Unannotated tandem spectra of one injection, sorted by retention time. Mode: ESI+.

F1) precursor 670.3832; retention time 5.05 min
#m/z (Th);Int. (%)
144.095;100
133.079;33
177.104;20
89.056;19
127.069;18
144.070;17
166.082;14
233.142;13
508.302;12
123.075;11
102.086;9
83.045;9
145.098;8
102.051;8
188.094;7
221.128;7
124.075;6
544.321;5
526.311;5
210.106;5
87.040;4
232.117;4

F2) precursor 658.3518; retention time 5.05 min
#m/z (Th);Int. (%)
133.079;100
89.056;60
177.104;52
144.070;24
124.075;21
102.063;21
221.128;16
166.082;15
146.087;14
188.094;12
155.092;10
87.040;9
73.025;7
134.083;7
80.051;6
178.106;5
131.064;5
117.086;5
175.089;5
168.098;5
481.237;4
210.105;4

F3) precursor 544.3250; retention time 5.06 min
#m/z (Th);Int. (%)
144.096;100
123.075;18
102.051;16
102.087;10
233.144;9
145.099;8
84.078;5
87.041;5
289.167;4
137.090;3
100.072;3
97.061;2
193.114;2
162.106;2
544.324;2
74.057;2
124.078;2
153.085;1
89.056;1
177.119;1
133.080;1
151.069;1

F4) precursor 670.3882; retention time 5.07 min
#m/z (Th);Int. (%)
133.080;100
144.096;73
89.056;65
177.105;48
102.063;31
124.076;30
127.070;14
146.088;14
87.041;14
80.052;12
144.071;12
155.092;11
221.130;10
166.083;9
73.026;9
233.144;9
123.075;8
134.083;8
508.304;8
83.046;8
131.065;7
102.087;6

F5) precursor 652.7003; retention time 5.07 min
#m/z (Th);Int. (%)
133.080;100
89.056;60
177.104;41
124.075;30
102.063;29
80.052;17
146.088;15
87.041;14
155.093;13
109.060;10
448.121;10
528.073;10
73.026;8
166.080;8
221.128;8
134.084;7
144.071;6
113.055;6
175.090;6
131.064;5
144.096;5
117.086;4

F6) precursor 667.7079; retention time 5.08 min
#m/z (Th);Int. (%)
133.080;100
89.056;66
144.096;55
177.105;42
124.075;33
102.063;31
146.088;15
87.040;14
73.026;12
155.092;12
80.051;12
221.129;10
127.070;10
144.071;10
166.082;7
131.065;7
134.084;7
83.046;7
102.087;7
233.143;5
123.075;5
508.306;5

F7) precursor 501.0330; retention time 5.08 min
#m/z (Th);Int. (%)
133.080;100
89.056;89
261.099;78
102.063;40
124.076;35
177.105;33
73.026;31
80.051;20
87.041;20
146.088;11
134.083;9
262.105;9
155.094;7
221.128;6
131.064;5
111.068;5
481.241;4
144.070;4
113.056;3
74.030;3
117.087;3
90.059;3

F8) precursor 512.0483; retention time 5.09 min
#m/z (Th);Int. (%)
133.082;100
89.058;84
102.065;41
177.107;37
73.027;28
124.077;26
80.053;18
87.042;15
146.090;11
134.086;7
111.070;7
131.066;6
155.095;5
144.073;5
90.060;4
221.131;4
178.110;4
261.103;4
166.085;4
115.073;4
117.088;4
113.056;3

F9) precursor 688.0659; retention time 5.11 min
#m/z (Th);Int. (%)
133.083;100
89.058;56
177.108;55
144.098;27
124.077;26
144.073;21
102.065;20
166.086;17
146.090;16
221.133;14
87.043;11
188.098;10
175.091;9
131.067;8
73.027;8
80.053;8
113.057;8
155.095;7
103.037;6
134.084;6
168.103;5
123.077;5

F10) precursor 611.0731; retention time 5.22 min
#m/z (Th);Int. (%)
133.076;100
89.053;68
177.099;40
102.060;34
124.071;34
73.023;16
80.049;16
146.083;15
87.038;13
155.087;10
221.122;8
134.079;6
166.077;6
144.066;6
131.060;5
117.082;5
111.064;4
168.094;4
175.083;4
178.102;4
90.057;3
188.089;3

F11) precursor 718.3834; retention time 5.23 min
#m/z (Th);Int. (%)
144.091;100
158.106;75
102.084;11
83.043;11
127.066;8
145.095;8
558.321;8
116.098;8
159.109;7
133.076;6
115.067;6
540.312;6
102.047;6
123.071;6
522.305;6
89.053;6
586.313;5
718.382;5
116.062;4
233.137;4
87.038;3
559.327;3

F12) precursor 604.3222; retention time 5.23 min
#m/z (Th);Int. (%)
133.076;100
89.053;76
177.098;46
102.060;36
124.071;36
146.082;17
73.023;16
166.076;15
80.049;15
144.066;14
87.038;14
180.089;13
221.122;11
155.087;10
131.060;7
168.094;7
134.080;6
117.082;6
437.203;6
305.129;6
303.147;5
103.031;5

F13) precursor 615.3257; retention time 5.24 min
#m/z (Th);Int. (%)
133.076;100
89.053;66
177.099;46
102.060;33
124.071;32
146.083;19
144.066;16
87.038;14
80.049;14
73.023;13
155.087;11
221.121;10
166.078;10
134.079;8
131.060;7
117.082;6
188.089;5
168.094;5
613.292;5
393.178;4
175.082;4
525.247;4

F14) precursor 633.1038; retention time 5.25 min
#m/z (Th);Int. (%)
133.080;100
89.056;68
177.104;41
124.075;34
102.063;32
73.025;16
146.087;16
87.040;15
80.051;15
155.092;11
144.070;8
221.128;8
131.064;6
134.083;6
166.082;5
117.086;5
168.099;4
175.088;4
111.068;4
113.055;4
90.059;3
178.108;3

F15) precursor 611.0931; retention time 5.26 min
#m/z (Th);Int. (%)
133.080;100
89.056;74
166.079;69
177.104;41
102.063;38
124.075;35
167.082;24
148.069;20
80.052;20
73.025;18
87.041;17
146.087;16
292.160;13
291.157;13
155.093;10
144.070;9
149.073;8
273.147;8
221.128;7
274.151;7
134.083;7
175.085;5

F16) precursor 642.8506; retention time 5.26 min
#m/z (Th);Int. (%)
133.080;100
89.056;69
177.104;43
124.075;37
102.063;34
146.087;16
87.040;16
80.051;16
73.026;15
155.092;11
144.071;8
221.128;8
134.083;7
131.064;7
117.086;6
166.083;5
168.099;5
175.089;5
113.055;4
111.068;3
178.108;3
159.094;3

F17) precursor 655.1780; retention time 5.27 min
#m/z (Th);Int. (%)
133.092;100
89.064;71
177.121;42
124.087;36
102.073;33
146.101;18
73.032;16
87.049;15
80.059;14
155.106;11
221.149;8
144.084;8
134.096;7
131.076;7
166.098;6
117.097;6
168.115;5
175.104;5
178.124;4
113.066;3
90.068;3
188.113;3

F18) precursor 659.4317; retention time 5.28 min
#m/z (Th);Int. (%)
133.092;100
89.064;60
177.121;51
124.087;31
102.073;28
146.101;19
144.084;16
87.049;12
73.032;12
166.098;12
221.149;12
80.059;11
155.107;10
134.096;7
188.112;7
168.115;7
131.076;6
178.124;5
117.097;5
175.104;5
190.129;4
569.340;4

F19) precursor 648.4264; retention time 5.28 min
#m/z (Th);Int. (%)
133.092;100
89.064;65
177.121;44
124.086;34
102.072;34
146.100;19
144.084;15
80.059;12
87.048;12
221.149;12
113.065;11
73.032;11
155.106;10
166.098;10
131.076;8
134.096;7
168.116;6
230.113;6
117.097;6
175.104;5
188.112;5
178.124;5

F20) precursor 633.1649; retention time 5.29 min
#m/z (Th);Int. (%)
133.092;100
89.064;72
124.087;43
177.121;40
102.072;40
113.065;37
230.113;24
73.033;19
80.059;18
146.101;17
87.048;16
155.106;13
221.150;9
134.096;8
212.102;8
123.086;7
131.077;7
117.098;7
130.093;6
95.054;5
166.098;5
175.105;5

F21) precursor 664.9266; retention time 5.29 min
#m/z (Th);Int. (%)
133.092;100
89.064;65
177.121;42
102.073;37
124.087;36
146.101;17
87.049;15
73.032;15
80.059;13
155.107;12
221.149;8
131.076;6
134.096;6
117.097;5
166.098;5
144.084;5
175.105;5
168.115;4
111.079;4
113.065;4
178.124;3
188.113;3

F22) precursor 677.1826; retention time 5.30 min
#m/z (Th);Int. (%)
133.090;100
89.063;65
177.118;43
124.085;35
102.071;32
146.099;17
73.031;16
87.047;15
80.057;13
155.104;12
221.146;9
131.074;7
134.094;7
144.082;6
117.095;6
168.113;6
166.095;5
175.102;5
178.121;4
113.063;4
111.076;3
159.107;3

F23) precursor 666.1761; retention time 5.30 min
#m/z (Th);Int. (%)
133.090;100
89.063;63
177.118;39
124.085;36
102.071;33
146.099;17
80.057;14
73.031;14
87.047;14
155.104;12
221.146;8
131.075;6
117.095;6
134.094;6
144.082;5
168.112;4
175.102;4
166.095;4
113.064;4
178.121;4
159.107;3
90.067;3

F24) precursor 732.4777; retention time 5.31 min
#m/z (Th);Int. (%)
158.123;100
116.111;19
574.377;11
159.126;9
116.074;6
83.052;6
133.090;5
575.381;4
115.079;4
98.100;3
177.118;3
89.064;3
127.080;2
732.476;2
113.063;2
87.047;2
124.084;1
144.081;1
117.114;1
166.096;1
72.084;1
102.071;1

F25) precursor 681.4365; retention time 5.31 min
#m/z (Th);Int. (%)
133.090;100
89.063;63
177.118;50
124.085;32
102.071;30
146.099;18
144.082;15
80.057;12
87.047;12
155.104;11
221.146;11
73.031;11
166.096;10
168.112;8
131.074;7
134.094;6
117.095;5
175.102;5
188.109;5
111.076;4
178.122;4
481.279;4

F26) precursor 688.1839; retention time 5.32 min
#m/z (Th);Int. (%)
133.090;100
89.063;60
177.118;41
124.085;35
102.071;32
146.099;19
155.104;14
80.057;13
87.047;13
73.031;12
221.145;8
131.075;7
134.094;6
175.102;6
168.112;6
117.095;5
144.081;5
166.095;4
113.063;4
178.121;4
199.132;4
111.076;3

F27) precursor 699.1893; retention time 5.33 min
#m/z (Th);Int. (%)
133.089;100
89.062;64
177.116;40
124.083;35
102.070;34
146.097;17
87.046;16
73.030;13
80.057;13
155.103;12
221.143;8
131.073;7
134.092;7
144.105;6
117.094;6
168.111;5
144.080;5
175.100;4
113.062;4
166.094;4
111.075;3
199.130;3

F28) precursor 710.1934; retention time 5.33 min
#m/z (Th);Int. (%)
133.089;100
89.062;53
177.116;45
124.083;36
102.070;30
146.097;18
155.102;14
87.046;13
73.030;11
80.057;10
221.143;10
131.073;7
134.092;6
117.094;6
144.080;6
168.111;6
175.100;5
166.094;5
178.120;4
113.062;4
111.075;3
159.105;3

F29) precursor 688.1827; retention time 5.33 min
#m/z (Th);Int. (%)
133.089;100
89.062;58
177.116;41
124.084;39
102.070;31
146.097;19
87.046;15
73.031;12
80.057;12
155.103;11
221.144;9
131.073;7
134.093;6
168.111;6
117.094;6
175.101;5
113.062;4
144.080;4
178.120;4
111.076;4
199.129;3
166.094;3

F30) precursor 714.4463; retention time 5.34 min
#m/z (Th);Int. (%)
133.089;100
89.062;60
177.116;49
124.083;35
102.070;28
146.097;18
158.121;16
87.046;15
155.102;13
144.080;11
80.057;11
221.143;10
73.030;10
166.094;8
131.074;8
134.092;8
168.111;7
117.093;6
175.100;6
188.108;5
144.105;5
178.119;4

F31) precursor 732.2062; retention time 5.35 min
#m/z (Th);Int. (%)
133.088;100
89.062;60
177.115;46
124.083;36
102.070;31
146.096;19
87.046;15
158.121;15
155.102;13
73.030;12
80.056;11
221.142;9
117.093;7
168.110;7
131.073;7
134.092;6
175.100;5
144.080;5
113.062;4
199.129;4
178.119;4
159.105;4

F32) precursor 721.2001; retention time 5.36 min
#m/z (Th);Int. (%)
133.088;100
89.061;55
177.115;42
124.083;38
102.070;33
146.096;19
87.046;14
80.056;13
73.030;12
155.102;12
221.143;8
168.110;7
131.073;6
117.093;6
134.092;6
175.099;5
199.129;4
113.061;4
144.079;4
178.119;4
159.104;3
166.093;3

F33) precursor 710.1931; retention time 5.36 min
#m/z (Th);Int. (%)
133.088;100
89.062;60
177.115;40
124.083;39
102.070;34
146.096;18
155.102;13
80.056;13
87.046;13
73.030;11
221.142;9
131.073;7
134.091;7
117.093;6
168.110;5
175.099;5
113.062;4
199.128;4
144.079;4
111.074;4
178.119;4
115.078;3

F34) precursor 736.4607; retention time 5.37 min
#m/z (Th);Int. (%)
133.088;100
89.061;61
177.115;47
124.083;33
102.070;29
146.096;20
87.046;13
221.143;12
158.121;11
144.079;11
80.056;10
155.102;10
73.030;10
166.093;8
131.072;7
134.091;7
117.093;7
168.110;7
175.100;6
199.129;5
113.062;5
190.124;4

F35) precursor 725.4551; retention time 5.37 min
#m/z (Th);Int. (%)
133.088;100
89.062;56
177.115;42
124.083;32
102.070;29
146.096;19
87.046;14
155.101;12
80.056;11
221.142;11
144.079;10
73.030;10
131.073;8
168.110;7
134.092;7
166.093;6
117.093;6
175.099;5
113.062;5
178.119;4
188.107;4
190.122;4

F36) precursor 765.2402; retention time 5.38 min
#m/z (Th);Int. (%)
133.091;100
89.063;53
177.119;45
124.085;36
102.071;30
146.099;20
155.105;15
87.048;13
80.058;10
221.147;9
73.032;9
131.075;8
168.113;7
117.095;7
175.103;7
134.095;6
199.132;5
113.064;4
178.122;4
144.083;4
159.107;3
166.096;3

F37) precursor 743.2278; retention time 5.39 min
#m/z (Th);Int. (%)
133.091;100
89.063;57
177.119;42
124.085;39
102.071;34
146.099;22
87.048;15
155.105;15
80.058;13
73.031;10
221.146;9
131.075;7
117.095;7
168.113;6
134.094;6
175.103;5
199.133;5
113.063;4
178.122;4
159.107;3
90.067;3
111.077;3

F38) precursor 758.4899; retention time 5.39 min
#m/z (Th);Int. (%)
133.091;100
89.063;61
177.119;47
124.085;33
102.071;30
146.099;21
87.048;14
221.146;12
80.058;11
155.104;11
144.082;10
73.031;9
166.096;8
134.094;8
131.075;8
168.113;7
175.103;6
117.095;6
178.123;5
199.132;4
188.110;4
190.127;4

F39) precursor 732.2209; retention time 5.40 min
#m/z (Th);Int. (%)
133.091;100
89.063;67
177.119;43
124.085;38
102.071;34
158.123;24
146.099;20
87.047;17
155.104;13
80.058;13
73.032;11
113.064;9
221.147;8
168.112;7
175.102;7
117.095;7
131.075;7
134.095;7
199.132;5
111.076;4
90.066;4
172.104;4

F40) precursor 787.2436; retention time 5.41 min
#m/z (Th);Int. (%)
133.089;100
89.062;55
177.116;46
124.083;35
102.070;30
146.097;21
155.103;15
87.046;15
221.143;10
80.057;10
73.030;10
168.110;8
131.073;7
117.094;7
175.100;6
134.092;6
199.130;5
113.062;5
159.105;4
178.120;4
111.075;3
144.080;3

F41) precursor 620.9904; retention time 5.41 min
#m/z (Th);Int. (%)
133.089;100
89.062;73
102.070;42
124.083;41
177.116;36
73.030;20
80.057;18
146.097;17
87.046;17
155.102;11
221.143;7
131.073;6
134.092;6
117.094;5
111.076;4
168.111;4
540.019;4
90.065;3
113.062;3
175.100;3
178.120;3
115.078;3

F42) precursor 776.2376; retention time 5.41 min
#m/z (Th);Int. (%)
133.089;100
89.062;57
177.116;44
124.083;37
102.070;33
146.097;21
155.102;15
87.046;15
80.057;12
221.143;10
73.030;10
117.094;8
131.073;7
168.111;7
134.092;6
175.100;6
199.130;5
113.062;5
178.120;3
159.105;3
111.075;3
90.065;3

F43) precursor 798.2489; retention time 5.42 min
#m/z (Th);Int. (%)
133.089;100
89.062;54
177.116;47
124.083;36
102.070;28
146.097;20
155.102;15
87.046;15
221.143;11
80.056;10
73.030;9
131.073;8
168.111;7
117.094;7
175.100;7
134.093;6
199.130;5
113.062;4
178.119;4
159.105;4
115.078;3
190.124;3

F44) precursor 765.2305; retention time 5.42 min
#m/z (Th);Int. (%)
133.089;100
89.062;54
177.116;45
124.083;38
102.070;31
146.097;19
155.102;14
87.046;13
80.057;12
221.143;10
73.030;9
134.092;8
175.100;8
131.073;7
117.093;5
168.111;5
199.129;5
178.119;5
159.105;4
115.078;4
113.063;3
158.121;3

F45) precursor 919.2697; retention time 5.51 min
#m/z (Th);Int. (%)
133.081;100
89.057;51
177.105;50
124.076;30
102.064;22
146.088;21
87.041;14
221.130;13
155.093;13
131.065;9
117.087;9
168.101;8
175.089;8
80.052;7
134.084;7
73.026;6
144.071;6
199.117;5
113.055;5
190.113;4
265.154;4
159.096;4

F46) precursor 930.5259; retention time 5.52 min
#m/z (Th);Int. (%)
133.081;100
177.105;53
89.056;49
124.076;29
146.088;22
102.064;20
221.130;15
87.041;14
155.093;12
168.100;9
117.086;9
131.065;9
175.090;8
134.084;7
80.052;7
144.071;6
199.118;6
73.026;6
166.084;5
113.055;5
190.113;5
265.154;5

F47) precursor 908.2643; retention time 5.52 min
#m/z (Th);Int. (%)
133.081;100
89.056;54
177.105;50
124.076;32
102.064;25
146.088;23
87.041;16
155.093;14
221.130;13
168.101;10
117.086;9
131.065;9
175.090;7
80.051;7
199.118;7
73.026;7
134.084;7
113.055;6
166.084;6
144.071;5
190.113;5
159.096;4

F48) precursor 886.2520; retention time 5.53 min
#m/z (Th);Int. (%)
133.081;100
89.057;54
177.105;51
124.076;34
102.064;28
146.088;20
155.093;15
221.129;13
87.041;12
131.065;10
117.086;9
168.101;9
175.090;7
144.071;6
134.083;6
80.051;5
73.026;5
199.117;5
166.083;5
115.071;5
159.096;5
190.113;4

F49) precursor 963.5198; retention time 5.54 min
#m/z (Th);Int. (%)
133.077;100
177.101;52
89.054;49
124.073;27
102.061;20
146.084;19
221.124;16
87.039;14
155.089;12
117.083;10
168.096;9
144.068;8
131.062;8
175.085;8
166.080;7
134.081;6
113.052;6
80.050;6
199.112;6
188.091;5
265.147;5
73.024;5

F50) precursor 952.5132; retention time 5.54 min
#m/z (Th);Int. (%)
133.077;100
177.101;52
89.054;50
124.073;30
146.084;20
102.061;20
87.039;14
221.124;14
155.089;12
168.096;10
117.084;10
131.062;9
144.068;9
166.079;8
175.085;8
113.052;7
134.081;6
199.112;6
188.091;6
80.050;6
190.108;5
159.091;5

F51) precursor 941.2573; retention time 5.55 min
#m/z (Th);Int. (%)
133.077;100
177.101;52
89.054;47
124.073;31
146.084;21
102.061;18
221.124;15
155.089;13
87.039;12
117.084;9
131.062;9
168.096;9
144.068;8
175.084;8
166.079;7
199.112;7
188.091;6
134.081;6
265.149;6
73.024;6
80.049;5
113.052;5

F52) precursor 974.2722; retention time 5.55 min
#m/z (Th);Int. (%)
133.077;100
177.101;54
89.054;48
124.072;26
146.084;19
102.061;18
87.039;14
221.124;12
155.089;11
175.085;10
168.096;9
166.080;9
131.062;9
117.084;9
144.068;9
188.091;6
113.053;6
134.081;6
199.112;6
190.107;5
73.024;5
210.103;5

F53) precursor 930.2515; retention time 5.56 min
#m/z (Th);Int. (%)
133.077;100
177.101;47
89.054;46
102.061;22
124.073;20
146.084;19
155.089;15
87.039;13
221.124;13
131.062;10
175.085;9
117.084;8
168.096;8
166.079;7
199.112;7
80.049;6
113.053;6
134.080;6
188.091;5
144.067;5
73.024;5
190.108;4

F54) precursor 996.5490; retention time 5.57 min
#m/z (Th);Int. (%)
133.079;100
177.103;54
89.055;54
124.074;25
102.062;19
146.086;18
221.127;15
87.040;13
166.082;13
144.069;13
131.064;9
175.087;9
117.085;9
168.098;8
155.090;8
188.093;8
210.105;6
134.082;6
80.050;6
199.114;6
232.117;6
113.054;6

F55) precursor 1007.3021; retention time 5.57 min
#m/z (Th);Int. (%)
133.079;100
177.103;55
89.055;53
124.074;22
146.086;17
221.126;16
102.062;15
144.069;14
87.040;14
166.082;12
188.093;11
131.063;10
155.091;9
175.087;9
168.098;9
117.085;8
134.082;7
232.117;6
210.106;6
265.151;6
199.114;6
159.092;5

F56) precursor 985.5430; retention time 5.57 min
#m/z (Th);Int. (%)
133.079;100
177.103;52
89.055;52
124.074;23
146.086;21
221.126;16
102.063;15
144.069;14
166.081;13
155.091;11
87.039;10
175.087;10
188.093;9
168.099;9
131.064;9
117.084;8
113.054;7
134.083;6
210.104;6
159.093;6
232.117;5
199.116;5

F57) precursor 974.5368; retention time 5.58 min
#m/z (Th);Int. (%)
133.079;100
89.055;52
177.103;51
124.074;23
221.126;19
146.086;18
102.062;17
87.040;12
131.063;12
144.070;11
166.081;11
117.085;10
175.088;10
155.091;10
134.082;9
113.054;8
188.093;8
168.098;7
199.115;7
265.150;6
210.106;5
80.051;5

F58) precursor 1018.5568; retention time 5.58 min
#m/z (Th);Int. (%)
133.079;100
177.103;55
89.055;52
124.074;25
221.127;19
166.082;16
144.069;15
146.086;13
87.040;13
102.062;11
117.085;11
210.106;10
188.093;10
175.087;10
155.091;10
131.064;9
168.099;9
265.149;8
199.116;7
134.083;6
232.117;6
178.105;6

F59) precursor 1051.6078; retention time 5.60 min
#m/z (Th);Int. (%)
133.083;100
177.109;54
89.058;52
166.087;22
221.134;19
144.075;17
146.091;16
124.078;15
102.066;14
87.042;14
188.100;13
117.089;12
131.067;10
175.092;9
159.099;9
210.112;9
232.126;9
168.103;8
113.058;8
155.096;7
178.113;6
157.082;5

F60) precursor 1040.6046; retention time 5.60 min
#m/z (Th);Int. (%)
133.083;100
177.109;61
89.058;48
124.078;24
166.087;22
144.074;22
221.134;21
188.099;17
146.091;15
102.066;14
87.042;13
117.088;12
175.092;11
131.068;11
210.112;10
232.124;9
134.086;8
254.138;7
155.096;7
265.158;7
168.104;7
201.107;7

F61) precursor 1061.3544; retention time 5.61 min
#m/z (Th);Int. (%)
133.083;100
177.109;58
89.058;51
144.074;17
188.100;17
166.087;16
124.078;16
146.091;15
221.133;14
102.066;12
175.092;12
232.125;11
117.088;11
168.104;11
131.067;10
210.112;9
87.043;9
265.159;9
134.088;8
113.057;7
155.094;7
80.053;6

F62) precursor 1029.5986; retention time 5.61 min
#m/z (Th);Int. (%)
133.083;100
177.108;52
89.058;49
146.091;23
166.087;19
124.078;14
221.134;14
155.096;13
117.089;13
102.066;12
188.100;11
144.074;11
168.105;10
131.066;10
232.125;8
80.054;7
178.112;7
87.043;7
199.121;7
134.088;7
157.084;6
357.272;6

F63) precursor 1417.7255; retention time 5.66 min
#m/z (Th);Int. (%)
357.272;100
358.275;27
375.281;23
767.565;7
376.284;6
865.528;6
339.261;5
847.519;5
359.278;4
749.556;3
768.572;3
866.532;3
848.523;3
473.246;3
785.570;2
750.560;2
867.535;1
769.571;1
786.577;1
340.264;1
377.287;1

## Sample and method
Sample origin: Homo sapiens
MS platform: maXis
Sample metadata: extract: 90% ethanol, resuspended in 50% methanol; material: feces (swab extract); method: C18 RP-UHPLC, positive ESI, Bruker maXis Impact HD
Data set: feeding study
Tags: human, fecal, swab wash test
